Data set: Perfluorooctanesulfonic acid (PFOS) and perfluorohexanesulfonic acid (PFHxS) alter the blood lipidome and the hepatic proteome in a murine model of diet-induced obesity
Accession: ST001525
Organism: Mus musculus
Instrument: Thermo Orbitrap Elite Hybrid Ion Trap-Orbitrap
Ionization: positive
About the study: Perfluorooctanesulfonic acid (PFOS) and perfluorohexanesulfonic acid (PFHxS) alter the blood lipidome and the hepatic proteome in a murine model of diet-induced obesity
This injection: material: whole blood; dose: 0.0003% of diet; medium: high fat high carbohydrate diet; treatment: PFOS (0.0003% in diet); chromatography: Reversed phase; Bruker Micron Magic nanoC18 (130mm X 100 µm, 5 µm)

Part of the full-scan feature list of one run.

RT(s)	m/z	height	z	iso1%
2141	443.112	1.7e3	-	-
2141	577.131	1.2e3	-	-
2141	395.117	1.0e3	-	-
2141	532.383	9.2e2	-	-
2141	365.266	8.4e2	-	-
2141	363.022	8.2e2	-	-
2141	470.099	7.7e2	-	-
2141	460.987	7.5e2	-	-
2144	478.329	4.6e3	-	-
2144	532.112	4.0e3	-	-
2144	353.230	2.6e3	-	-
2144	405.225	1.3e3	-	-
2144	632.188	8.2e2	-	-
2144	369.336	7.8e2	-	-
2146	595.135	2.1e3	-	-
2146	450.290	1.3e3	-	-
2146	479.297	1.1e3	-	-
2146	515.281	9.0e2	-	-
2146	874.571	8.7e2	-	-
2149	374.100	3.9e3	-	-
2149	429.217	2.7e3	-	-
2149	564.125	2.1e3	-	-
2149	351.086	1.1e3	-	-
2151	609.307	1.2e3	-	-
2151	510.318	1.1e3	-	-
2151	463.303	1.0e3	-	-
2151	477.282	9.4e2	-	-
2151	565.281	8.7e2	-	-
2151	397.199	8.7e2	-	-
2151	619.400	8.6e2	-	-
2153	647.358	3.4e3	-	-
2153	603.332	3.2e3	-	-
2153	691.385	3.2e3	-	-
2153	735.410	2.7e3	-	-
2153	730.456	2.2e3	-	-
2153	653.333	2.1e3	-	-
2153	779.437	2.0e3	-	-
2153	697.359	1.6e3	-	-
2153	433.256	1.3e3	-	-
2153	631.352	8.6e2	-	-
